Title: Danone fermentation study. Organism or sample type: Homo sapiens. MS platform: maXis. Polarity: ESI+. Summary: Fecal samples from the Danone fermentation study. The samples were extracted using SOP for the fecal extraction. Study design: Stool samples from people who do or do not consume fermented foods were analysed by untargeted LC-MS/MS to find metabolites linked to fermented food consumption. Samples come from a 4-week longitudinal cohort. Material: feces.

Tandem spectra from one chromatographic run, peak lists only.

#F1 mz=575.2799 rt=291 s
strong (>30%): 261.1097 337.1039 575.2790
medium (5-30%): 123.0447 181.0681 227.0615 249.0928 338.1115 365.1319 411.1906

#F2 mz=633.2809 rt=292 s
strong (>30%): 633.2820
medium (5-30%): 307.0990 321.1398 369.1881 617.2628
weak (<5%): 203.1831 267.0669 279.0745 399.0992 631.2570

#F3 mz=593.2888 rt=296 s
strong (>30%): 575.2789 576.2827
medium (5-30%): 211.0746 223.0756 224.0827 329.1154 398.1838 557.2618 577.2894 593.2883

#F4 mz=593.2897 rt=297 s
strong (>30%): 575.2789 576.2827
medium (5-30%): 211.0765 223.0753 224.0815 225.0885 398.1825 557.2681 591.2726 593.2864

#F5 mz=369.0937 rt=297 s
strong (>30%): 149.0586 177.0544 217.0470 369.0901
medium (5-30%): 136.0500 145.0271 161.0595 203.0716 218.0480 285.1079

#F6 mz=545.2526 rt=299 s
strong (>30%): 337.1046 545.2484
medium (5-30%): 233.0777 320.1400 335.2186 336.2233 338.1177 339.1167 519.5137 543.2438

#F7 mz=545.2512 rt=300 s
strong (>30%): 337.1062 545.2505
medium (5-30%): 233.0767 320.1389 337.0603 338.1053 493.2293 498.4995 507.4983 543.3149

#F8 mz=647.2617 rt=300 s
strong (>30%): 337.1065 647.2620
medium (5-30%): 105.0350 335.2206 338.1191 363.1527 645.2417
weak (<5%): 253.0527 321.1366 559.3396

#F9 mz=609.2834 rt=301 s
strong (>30%): 555.2546 571.2502 573.2618 589.2584 590.2598 591.2752
medium (5-30%): 211.0758 471.1908 489.2060 556.2490

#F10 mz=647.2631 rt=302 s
strong (>30%): 337.1046 647.2649
medium (5-30%): 335.2145 336.2258 363.1567 645.2461
weak (<5%): 223.0950 318.0900 338.1046 364.1611

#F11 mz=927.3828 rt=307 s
strong (>30%): 923.0131 927.3839
medium (5-30%): 687.3030 747.3314 790.9969 792.0007 807.3458 867.3623 868.3656 924.0184

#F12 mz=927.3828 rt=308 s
strong (>30%): 923.0101 927.3852
medium (5-30%): 365.2115 567.2512 627.2729 790.9875 807.3395 867.3644 887.4224 924.0207

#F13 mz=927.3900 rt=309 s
strong (>30%): 923.0159 924.0170 927.3830
medium (5-30%): 247.9297 567.2627 678.9680 790.9944 807.3470 867.3644 868.3675

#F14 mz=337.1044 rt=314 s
strong (>30%): 337.1042
medium (5-30%): 335.2191

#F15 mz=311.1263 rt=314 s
strong (>30%): 142.9389 311.1252
medium (5-30%): 125.0954 137.1484 149.0607 173.1232 277.2185 293.2140 309.1224 309.1554

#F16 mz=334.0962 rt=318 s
strong (>30%): 149.0593
medium (5-30%): 105.0328 150.0622 334.0961
weak (<5%): 197.0119 215.0216

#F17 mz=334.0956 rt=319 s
strong (>30%): 149.0592
medium (5-30%): 105.0335 150.0623 334.0970
weak (<5%): 197.0137 215.0229

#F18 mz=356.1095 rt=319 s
strong (>30%): 149.0588
medium (5-30%): 105.0347 106.0367 311.0810 356.1067
weak (<5%): 95.0460 197.0180 215.0169 267.0518 354.0741

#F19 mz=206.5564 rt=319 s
strong (>30%): 105.0328 195.0488
medium (5-30%): 106.0365 150.9736 165.1155 168.9949 189.0096 197.0145 204.0546 205.0306

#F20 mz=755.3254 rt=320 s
strong (>30%): 337.1016 441.2094
medium (5-30%): 338.1087 381.1359 440.2791 441.0845 442.2128
weak (<5%): 339.1085 524.0046 538.3206

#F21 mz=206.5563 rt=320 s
strong (>30%): 105.0336
medium (5-30%): 150.9779 160.9902 165.1178 178.9981 195.0587 202.0172 204.0497
weak (<5%): 77.0354 137.0135

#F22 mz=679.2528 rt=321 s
strong (>30%): 337.1037 365.1358
medium (5-30%): 338.1101 366.1411 677.4492
weak (<5%): 149.0575 349.1690 361.2283 363.1192 367.1476

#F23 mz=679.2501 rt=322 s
strong (>30%): 337.1046 365.1364 366.1396
medium (5-30%): 338.1089 677.4504
weak (<5%): 337.3585 363.1220 365.2408 677.3085

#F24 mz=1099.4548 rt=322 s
strong (>30%): 1099.4603
medium (5-30%): 131.0849 205.1018 337.1017 477.2746 739.3333 859.3854 979.4262 1039.4386 1040.4464

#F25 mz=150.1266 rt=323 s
strong (>30%): 105.0329 150.1271
medium (5-30%): 106.0363 135.1038
weak (<5%): 95.0503

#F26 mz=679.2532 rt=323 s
strong (>30%): 337.1040 365.1343
medium (5-30%): 338.1086 366.1404
weak (<5%): 363.1172 365.0790 367.1407 647.8139 677.4464

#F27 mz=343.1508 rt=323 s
strong (>30%): 105.0346 163.0736 343.1557
medium (5-30%): 93.0674 149.0598 150.0607 164.0754 221.9932 283.0245 285.0250

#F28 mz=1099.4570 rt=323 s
strong (>30%): 1099.4470
medium (5-30%): 337.1094 338.1064 679.3076 739.3274 859.3906 919.3978 979.4098 1039.4398 1040.4423

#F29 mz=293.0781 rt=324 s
strong (>30%): 149.0606 293.0759
medium (5-30%): 82.0749 105.0334 215.0233 231.1830 233.0763 277.1820 281.0197 291.1936

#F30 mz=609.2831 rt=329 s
strong (>30%): 573.2648 574.2657 591.2744 592.2821
medium (5-30%): 223.0754 237.0908 279.1378 293.1162 309.1112 515.2311

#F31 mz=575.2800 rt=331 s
strong (>30%): 261.1052 337.1005 575.2783
medium (5-30%): 133.0647 187.1115 209.0597 213.0943 223.0762 305.1617 365.1424

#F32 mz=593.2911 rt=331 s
strong (>30%): 211.0766 225.0912 559.2823 560.2860 575.2799 576.2774 577.2924 593.2927
medium (5-30%): 133.0614 187.1100

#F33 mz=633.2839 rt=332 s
strong (>30%): 633.2812
medium (5-30%): 320.1388 337.1046
weak (<5%): 131.0530 211.0781 234.0618 247.0725 319.2240 321.1345 631.2725

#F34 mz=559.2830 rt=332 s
strong (>30%): 559.2864
medium (5-30%): 163.0713 219.0904 221.0967 236.1168 247.1133 261.1284 279.1342 397.2125 557.3385

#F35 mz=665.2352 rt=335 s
strong (>30%): 337.1039 351.1204
medium (5-30%): 338.1076 352.1258 353.1288

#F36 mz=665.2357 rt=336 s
strong (>30%): 337.1043 351.1204
medium (5-30%): 338.1069 352.1256
weak (<5%): 335.1225

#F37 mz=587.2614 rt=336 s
strong (>30%): 587.2630
medium (5-30%): 261.1088 320.1365 351.1162 352.1166 365.1405 585.2418
weak (<5%): 166.0910 556.0110 575.0097

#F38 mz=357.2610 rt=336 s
strong (>30%): 357.2602
weak (<5%): 119.0502 155.0864 163.0438 163.0758 262.0924 271.0804 323.0564 325.1324 355.2919

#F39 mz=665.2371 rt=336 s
strong (>30%): 337.1050 351.1204
medium (5-30%): 338.1065 352.1237
weak (<5%): 335.1223 353.1295 663.4219

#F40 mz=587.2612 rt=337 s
strong (>30%): 587.2603
medium (5-30%): 261.1111 320.1383 351.1212
weak (<5%): 124.0814 133.0817 137.0571 265.1401 321.1384 352.1307

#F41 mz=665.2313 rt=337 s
strong (>30%): 337.1045 351.1210
medium (5-30%): 338.1097 352.1228 353.1240 663.4146
weak (<5%): 234.0912 317.1908 335.1277 365.1314

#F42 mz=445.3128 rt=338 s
strong (>30%): 445.3114
weak (<5%): 105.0923 119.0874 123.0507 149.0602 150.0396 254.1260 374.4263 442.3570 443.1489

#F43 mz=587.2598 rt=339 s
strong (>30%): 587.2646
medium (5-30%): 85.1015 115.9597 133.0868 161.1376 261.1082 321.1396 337.1060 510.2865 585.2307

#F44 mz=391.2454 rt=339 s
strong (>30%): 391.2499
medium (5-30%): 80.9508 109.0053 131.0471 149.0583 160.1213 163.0770 359.1212 389.2326 389.2494

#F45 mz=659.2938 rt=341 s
strong (>30%): 345.1799
medium (5-30%): 337.1035 346.1824
weak (<5%): 289.1155 338.1043 345.1138

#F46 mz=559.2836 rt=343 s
strong (>30%): 395.1988 559.2817
medium (5-30%): 123.0428 187.1134 221.0943 233.0954 262.1333 263.1480 277.1233 279.1427

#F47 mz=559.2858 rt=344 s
strong (>30%): 559.2860
medium (5-30%): 107.0451 123.0461 187.1106 195.0791 234.1019 279.1339 347.1659 395.2025 396.1987

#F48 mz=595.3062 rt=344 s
strong (>30%): 559.2858 560.2903
medium (5-30%): 187.1133 211.0742 223.0730 261.1269 279.1400 395.1974 577.2913 578.2935

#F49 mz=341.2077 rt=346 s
strong (>30%): 163.0752 339.1077 341.2061
medium (5-30%): 105.0311 164.0700 167.1478 219.0142 323.2543 324.1210 338.0508

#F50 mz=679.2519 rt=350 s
strong (>30%): 337.1036 365.1357
medium (5-30%): 338.1083 339.1106 366.1387
weak (<5%): 676.4064 676.9017

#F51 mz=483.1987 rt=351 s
strong (>30%): 483.2004
medium (5-30%): 233.0768 273.1084 365.1342 480.2177 481.2090
weak (<5%): 178.0982 233.1917 356.2685 427.0996

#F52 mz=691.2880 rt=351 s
strong (>30%): 365.1371
medium (5-30%): 123.0809 337.1039 347.1586 349.1353 350.1453 353.1973 366.1411 367.1562 669.9548

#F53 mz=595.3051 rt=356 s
strong (>30%): 279.1385 295.1325 559.2874 575.2814 577.2958
medium (5-30%): 223.0754 251.1428 560.2866 578.2978 593.2849

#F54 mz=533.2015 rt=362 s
strong (>30%): 362.1277
medium (5-30%): 105.0336 163.0748 197.0112 363.1288 399.1104 503.1380 521.1484
weak (<5%): 160.9904 301.1071

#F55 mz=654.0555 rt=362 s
strong (>30%): 654.0522
medium (5-30%): 89.0586 133.0876 163.0764 166.0930 177.1123 188.1016 365.1383 647.0580 652.4017

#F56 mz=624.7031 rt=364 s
strong (>30%): 624.7005
medium (5-30%): 89.0594 133.0852 166.0921 177.1128 247.2045 365.1342 451.2318 617.7120 623.0475

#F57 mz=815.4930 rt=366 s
strong (>30%): 815.4891
medium (5-30%): 89.0601 813.0102 813.5128
weak (<5%): 133.0857 177.1111 221.1376 247.2049 291.2300 772.4335

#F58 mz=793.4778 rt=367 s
strong (>30%): 793.4763
medium (5-30%): 133.0857 790.9979 791.5010
weak (<5%): 89.0591 177.1126 221.1369 247.2055 782.4785 782.9890

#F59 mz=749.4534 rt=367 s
strong (>30%): 749.4505
medium (5-30%): 89.0597 133.0853 746.9751 747.4730
weak (<5%): 177.1116 247.2046 291.2323 451.2326 706.3976

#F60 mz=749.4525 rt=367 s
strong (>30%): 746.9724 749.4512
medium (5-30%): 133.0854 747.4742
weak (<5%): 89.0595 177.1113 221.1377 291.2310 738.4590 738.9591
